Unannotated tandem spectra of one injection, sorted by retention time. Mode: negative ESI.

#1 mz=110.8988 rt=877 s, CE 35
52.6691 | 999
63.1350 | 795
92.0950 | 734
97.3603 | 759

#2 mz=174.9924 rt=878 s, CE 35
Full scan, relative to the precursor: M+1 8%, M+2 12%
59.0135 | 999
70.9504 | 144
102.0850 | 174
149.9666 | 179

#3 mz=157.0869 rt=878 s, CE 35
59.0135 | 999

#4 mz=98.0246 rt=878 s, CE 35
50.1048 | 881
70.6297 | 999
75.8214 | 946
79.7175 | 955

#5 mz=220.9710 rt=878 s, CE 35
59.0134 | 999
76.0640 | 274
76.9866 | 285
150.0101 | 312
158.1420 | 297
160.1903 | 336

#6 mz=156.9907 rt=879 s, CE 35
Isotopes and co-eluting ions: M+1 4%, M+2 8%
59.0135 | 999

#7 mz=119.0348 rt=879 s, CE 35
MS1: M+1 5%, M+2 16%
59.0135 | 999

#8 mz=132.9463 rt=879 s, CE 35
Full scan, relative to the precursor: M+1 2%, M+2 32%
59.0135 | 999
61.9344 | 137
63.9967 | 128
115.0027 | 182

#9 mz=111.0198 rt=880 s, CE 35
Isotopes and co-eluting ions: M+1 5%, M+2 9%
52.3955 | 655
53.5734 | 504
56.4404 | 543
88.2428 | 752
93.6591 | 588
98.2264 | 637
111.0196 | 999

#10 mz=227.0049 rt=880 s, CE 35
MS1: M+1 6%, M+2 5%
59.0135 | 999
138.1817 | 48
166.9834 | 270
169.8543 | 48

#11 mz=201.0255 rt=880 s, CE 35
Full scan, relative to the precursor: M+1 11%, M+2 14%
59.0135 | 999
76.1542 | 77
79.1593 | 77
83.4516 | 98
83.7880 | 87
104.2783 | 97
123.4507 | 81
134.5745 | 90
152.6519 | 95
191.3004 | 77

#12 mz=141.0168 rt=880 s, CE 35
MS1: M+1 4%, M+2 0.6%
59.0135 | 999

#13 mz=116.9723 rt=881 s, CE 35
59.0134 | 999
73.0290 | 420
99.0820 | 406
105.9284 | 333
110.0272 | 357

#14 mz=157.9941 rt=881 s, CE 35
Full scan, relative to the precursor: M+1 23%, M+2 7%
59.0135 | 999
60.0169 | 268
125.8418 | 22
139.9886 | 22

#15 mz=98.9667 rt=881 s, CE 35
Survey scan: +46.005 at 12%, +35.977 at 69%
60.9508 | 204
60.9926 | 999
82.3833 | 241
86.7886 | 224

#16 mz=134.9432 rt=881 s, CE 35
59.0134 | 999
69.0617 | 592
75.8814 | 572
82.9686 | 588
107.0359 | 641
133.0995 | 626

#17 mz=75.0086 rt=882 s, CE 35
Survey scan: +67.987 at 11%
64.0797 | 435
75.0083 | 999

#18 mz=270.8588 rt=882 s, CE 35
59.0134 | 999
114.0178 | 657
126.1262 | 610
176.0118 | 573
224.8174 | 655

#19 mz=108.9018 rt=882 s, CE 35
52.1952 | 852
52.2246 | 893
60.6537 | 999
64.5375 | 800
73.1197 | 795
75.2962 | 951
84.4603 | 952
107.3546 | 954

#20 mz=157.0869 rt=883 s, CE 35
59.0135 | 999

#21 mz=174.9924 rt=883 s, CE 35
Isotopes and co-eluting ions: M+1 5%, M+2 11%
59.0135 | 999
60.2503 | 206
70.7570 | 213
71.4710 | 215
73.5072 | 216
121.1305 | 222
124.4647 | 226
163.5395 | 198

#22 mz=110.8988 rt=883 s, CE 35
52.6285 | 724
60.3632 | 781
65.8268 | 776
67.3171 | 736
84.0984 | 999
97.8638 | 793
107.6679 | 838

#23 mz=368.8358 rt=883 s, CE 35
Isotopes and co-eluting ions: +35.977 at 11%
59.0134 | 941
76.0130 | 759
85.9486 | 613
124.8942 | 624
132.9458 | 999
140.0770 | 630
335.3156 | 582
366.8759 | 617

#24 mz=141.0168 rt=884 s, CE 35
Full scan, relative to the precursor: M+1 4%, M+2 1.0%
59.0135 | 999

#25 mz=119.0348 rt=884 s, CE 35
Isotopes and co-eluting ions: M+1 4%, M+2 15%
59.0135 | 999

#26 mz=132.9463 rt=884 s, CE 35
54.9744 | 193
59.0136 | 999
103.9472 | 194
106.9432 | 177

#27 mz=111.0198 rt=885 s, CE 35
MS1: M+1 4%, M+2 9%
66.0367 | 657
69.1669 | 695
75.5011 | 543
78.4948 | 562
88.2705 | 664
98.7874 | 626
105.6621 | 551
111.0196 | 999

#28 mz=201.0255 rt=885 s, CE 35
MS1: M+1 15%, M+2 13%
53.2313 | 82
54.6869 | 69
56.9306 | 71
59.0135 | 999
62.7643 | 71
84.4241 | 87
91.1901 | 69
94.1046 | 98
110.7070 | 79
178.4403 | 79

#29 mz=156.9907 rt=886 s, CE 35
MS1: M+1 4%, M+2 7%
59.0135 | 999

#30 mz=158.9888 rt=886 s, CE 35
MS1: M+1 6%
59.0135 | 999
61.0177 | 43

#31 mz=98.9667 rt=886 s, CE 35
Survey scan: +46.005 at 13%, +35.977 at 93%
56.9377 | 261
57.5327 | 284
60.9926 | 999
94.2728 | 321

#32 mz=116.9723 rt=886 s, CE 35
59.0133 | 999
61.9356 | 270
73.0290 | 438
87.9368 | 270
100.9949 | 260

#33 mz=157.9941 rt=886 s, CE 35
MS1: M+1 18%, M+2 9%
59.0135 | 999
60.0168 | 313
99.1385 | 21
111.8666 | 20
123.0139 | 20
136.0353 | 22
141.0383 | 23
141.9386 | 23

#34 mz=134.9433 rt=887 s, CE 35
59.0134 | 999
84.0445 | 400
103.1232 | 400
107.0355 | 434

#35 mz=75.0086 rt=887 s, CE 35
50.5819 | 472
52.5485 | 449
57.8050 | 499
69.5173 | 412
75.0084 | 999

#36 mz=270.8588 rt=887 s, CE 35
95.9834 | 783
152.0742 | 911
182.9857 | 905
221.9993 | 999

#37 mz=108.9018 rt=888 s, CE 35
52.4061 | 940
55.0882 | 944
57.5474 | 913
67.1290 | 963
79.3005 | 999
92.6746 | 930

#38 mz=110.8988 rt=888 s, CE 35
51.6731 | 802
56.1981 | 925
69.3051 | 999
93.6113 | 867
93.6523 | 808
96.7027 | 788
101.9008 | 862
105.2029 | 874

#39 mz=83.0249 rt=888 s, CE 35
53.2151 | 736
55.3377 | 811
56.5547 | 999
57.2757 | 835
74.2643 | 947
79.4968 | 832

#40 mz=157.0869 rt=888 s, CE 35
59.0135 | 999

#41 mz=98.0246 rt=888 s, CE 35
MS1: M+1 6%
89.7232 | 999
94.4734 | 959

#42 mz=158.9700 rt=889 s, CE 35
59.0135 | 999
60.0169 | 21
61.0176 | 36

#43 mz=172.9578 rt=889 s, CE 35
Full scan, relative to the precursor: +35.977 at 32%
53.0620 | 473
56.0310 | 453
112.8941 | 519
123.1115 | 525
149.9985 | 723
150.0174 | 592
154.9468 | 999

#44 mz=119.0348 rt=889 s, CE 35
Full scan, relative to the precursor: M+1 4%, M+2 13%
59.0135 | 999

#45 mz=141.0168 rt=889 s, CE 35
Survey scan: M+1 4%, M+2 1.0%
59.0135 | 999

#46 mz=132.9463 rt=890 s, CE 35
57.4249 | 213
59.0135 | 999
65.2490 | 168
65.4278 | 170
67.3211 | 264
77.2626 | 199
87.4789 | 206
95.6367 | 185
105.5617 | 211
124.7230 | 192

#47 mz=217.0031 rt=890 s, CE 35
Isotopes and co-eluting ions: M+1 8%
54.9568 | 44
59.0135 | 999
174.9922 | 247
200.1306 | 54

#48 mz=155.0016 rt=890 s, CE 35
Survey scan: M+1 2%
59.0135 | 999
76.9697 | 26

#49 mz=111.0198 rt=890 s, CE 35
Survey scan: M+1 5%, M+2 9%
50.7571 | 391
55.8518 | 349
68.1418 | 406
75.9968 | 374
92.3169 | 377
93.4225 | 424
102.1669 | 369
111.0195 | 999

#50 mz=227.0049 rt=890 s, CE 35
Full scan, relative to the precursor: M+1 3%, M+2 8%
59.0135 | 999
148.9725 | 134
166.9835 | 250

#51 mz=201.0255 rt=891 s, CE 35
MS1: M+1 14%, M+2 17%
52.0402 | 78
59.0135 | 999
128.0566 | 83
192.2104 | 88

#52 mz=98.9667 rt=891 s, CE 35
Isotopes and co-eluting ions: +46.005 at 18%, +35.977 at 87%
50.7285 | 274
54.0918 | 264
59.0135 | 307
60.9926 | 999
62.4998 | 289
62.5186 | 257
71.9837 | 319

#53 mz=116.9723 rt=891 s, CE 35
50.9389 | 306
53.9759 | 304
59.0134 | 999
73.0289 | 419
90.1072 | 342

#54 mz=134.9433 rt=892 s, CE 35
51.8193 | 539
52.3906 | 530
55.3899 | 535
59.0133 | 999
60.7159 | 640
68.1781 | 596
100.0493 | 625
131.3014 | 602

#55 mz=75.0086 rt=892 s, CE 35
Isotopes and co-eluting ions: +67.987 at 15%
59.9466 | 538
66.9210 | 598
69.6500 | 524
75.0083 | 999

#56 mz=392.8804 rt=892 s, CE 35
50.0251 | 223
59.0134 | 999
71.9044 | 250
74.0840 | 241
90.9966 | 251
252.0089 | 254
267.2202 | 308

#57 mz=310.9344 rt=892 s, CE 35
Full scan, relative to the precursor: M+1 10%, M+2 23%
59.0134 | 999
97.9549 | 301
107.0780 | 292
164.0490 | 318
183.0115 | 517
237.9981 | 335

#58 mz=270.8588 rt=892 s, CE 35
52.5272 | 818
64.4716 | 778
82.3980 | 807
88.6966 | 999
102.4619 | 934
110.2403 | 921
137.7484 | 889
157.5504 | 773
157.5578 | 792
264.2528 | 835

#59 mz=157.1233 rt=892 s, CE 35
59.0135 | 999

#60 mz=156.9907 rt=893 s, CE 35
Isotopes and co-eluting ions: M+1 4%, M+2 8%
59.0135 | 999

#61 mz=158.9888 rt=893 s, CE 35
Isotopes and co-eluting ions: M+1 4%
59.0135 | 999
60.0167 | 38
61.0175 | 50

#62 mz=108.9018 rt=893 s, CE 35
54.1311 | 898
56.5519 | 878
69.9467 | 999
89.3059 | 862
93.0902 | 988

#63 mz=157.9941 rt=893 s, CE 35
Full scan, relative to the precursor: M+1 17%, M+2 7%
59.0135 | 999
60.0169 | 247
117.1151 | 21

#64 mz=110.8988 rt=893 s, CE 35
57.7675 | 940
61.8874 | 984
71.7271 | 733
91.0412 | 813
95.6030 | 797
103.3136 | 999

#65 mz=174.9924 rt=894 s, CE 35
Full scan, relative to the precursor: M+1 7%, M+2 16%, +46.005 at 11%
58.8817 | 221
59.0134 | 999
77.1978 | 214
81.9193 | 210
82.4716 | 239
126.5832 | 228
132.9812 | 276

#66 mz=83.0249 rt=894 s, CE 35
52.2119 | 662
57.8292 | 617
63.8323 | 764
69.0838 | 643
72.0813 | 726
83.0247 | 999

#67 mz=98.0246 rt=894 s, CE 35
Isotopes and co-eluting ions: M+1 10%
50.8052 | 793
53.2685 | 731
53.3210 | 999
54.2328 | 801
57.8384 | 730
67.7839 | 914
81.5160 | 737
91.7157 | 802
96.4287 | 737

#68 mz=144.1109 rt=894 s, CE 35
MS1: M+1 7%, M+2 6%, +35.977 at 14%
60.0166 | 593
61.9879 | 999
80.9385 | 571
112.1305 | 523
144.1102 | 810

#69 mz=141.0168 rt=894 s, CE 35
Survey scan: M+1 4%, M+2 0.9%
59.0135 | 999
78.9184 | 21

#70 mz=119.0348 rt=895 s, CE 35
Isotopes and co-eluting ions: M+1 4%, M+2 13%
59.0135 | 999

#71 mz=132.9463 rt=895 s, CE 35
59.0135 | 999
70.8328 | 145
76.5697 | 155
85.4012 | 133

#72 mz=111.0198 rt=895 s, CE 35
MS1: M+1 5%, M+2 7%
84.1002 | 667
84.9641 | 589
104.9643 | 608
111.0195 | 999

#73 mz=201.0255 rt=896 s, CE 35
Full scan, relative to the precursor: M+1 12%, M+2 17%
59.0135 | 999
85.9380 | 60
140.0966 | 66
150.0607 | 68
181.9937 | 67
184.1862 | 67

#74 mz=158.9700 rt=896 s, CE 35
59.0135 | 999
60.0167 | 40
61.0175 | 51

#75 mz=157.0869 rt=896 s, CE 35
59.0135 | 999

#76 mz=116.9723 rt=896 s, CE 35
52.3936 | 237
55.0163 | 229
55.6610 | 245
56.2736 | 227
57.7183 | 254
59.0134 | 999
61.3111 | 292
64.8474 | 347
69.6682 | 296
90.7510 | 247

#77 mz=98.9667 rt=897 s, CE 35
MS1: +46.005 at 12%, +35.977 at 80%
52.9505 | 248
59.0134 | 492
60.1293 | 306
60.9926 | 999
74.7488 | 273
94.5420 | 292

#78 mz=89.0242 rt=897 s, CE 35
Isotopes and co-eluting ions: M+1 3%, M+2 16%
55.5659 | 328
57.6121 | 348
62.9713 | 321
67.1055 | 329
68.9358 | 316
70.3892 | 316
72.6139 | 338
72.8205 | 325
74.1553 | 282
85.2608 | 302
89.0239 | 999

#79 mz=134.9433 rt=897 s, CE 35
59.0134 | 999
78.9060 | 428
91.1042 | 358
99.9253 | 433

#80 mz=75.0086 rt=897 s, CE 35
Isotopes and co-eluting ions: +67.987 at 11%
63.1073 | 999
68.2619 | 931
69.1637 | 948
73.2425 | 840

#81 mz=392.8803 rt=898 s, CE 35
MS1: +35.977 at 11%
59.0135 | 999
71.9809 | 206
81.9108 | 203
82.0413 | 206
156.9902 | 378
171.9219 | 212
234.0452 | 191

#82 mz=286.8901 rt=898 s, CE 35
59.0133 | 561
115.8639 | 388
131.1060 | 386
140.0341 | 420
149.9980 | 837
190.8949 | 496
227.2012 | 999

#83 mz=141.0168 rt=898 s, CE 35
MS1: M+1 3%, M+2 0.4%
59.0135 | 999
78.9184 | 24

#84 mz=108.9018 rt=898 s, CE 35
64.2556 | 999
74.0499 | 962
89.3712 | 898
100.7323 | 906

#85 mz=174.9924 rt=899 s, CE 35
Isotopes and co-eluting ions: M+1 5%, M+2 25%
59.0135 | 999
65.9718 | 157
80.0009 | 148
162.8794 | 160

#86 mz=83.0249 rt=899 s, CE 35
52.2148 | 574
53.2820 | 598
59.1277 | 579
66.0981 | 650
67.2636 | 550
68.2434 | 518
74.3776 | 544
76.1225 | 590
80.6204 | 866
83.0245 | 999

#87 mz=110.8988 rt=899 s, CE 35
50.5080 | 816
63.2118 | 831
75.2926 | 999
85.4995 | 999
94.7435 | 805
104.4250 | 844
104.8490 | 836

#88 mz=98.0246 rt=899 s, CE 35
56.8232 | 880
56.8769 | 993
61.2781 | 916
62.9390 | 932
64.3312 | 999
64.8005 | 976
66.9770 | 925
67.9680 | 963
88.5655 | 860

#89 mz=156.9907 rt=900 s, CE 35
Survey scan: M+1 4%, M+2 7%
59.0135 | 999

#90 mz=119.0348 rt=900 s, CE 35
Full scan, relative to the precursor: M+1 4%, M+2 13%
59.0135 | 999

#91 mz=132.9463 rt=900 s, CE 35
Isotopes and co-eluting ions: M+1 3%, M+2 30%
55.6119 | 155
58.4741 | 155
59.0135 | 999
62.4413 | 148
68.9103 | 155
69.7668 | 149
72.1200 | 176
77.6511 | 176
81.5994 | 159
117.2950 | 192
119.3145 | 168
125.1745 | 194

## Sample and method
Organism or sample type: Vibrio cholerae
Instrument: Thermo Fusion Orbitrap
Study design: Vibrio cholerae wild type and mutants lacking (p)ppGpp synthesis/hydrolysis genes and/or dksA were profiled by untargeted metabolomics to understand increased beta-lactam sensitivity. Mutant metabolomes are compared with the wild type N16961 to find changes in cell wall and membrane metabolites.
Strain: N16961 background
Method: hilic neg
Material: bacterial cells
Sample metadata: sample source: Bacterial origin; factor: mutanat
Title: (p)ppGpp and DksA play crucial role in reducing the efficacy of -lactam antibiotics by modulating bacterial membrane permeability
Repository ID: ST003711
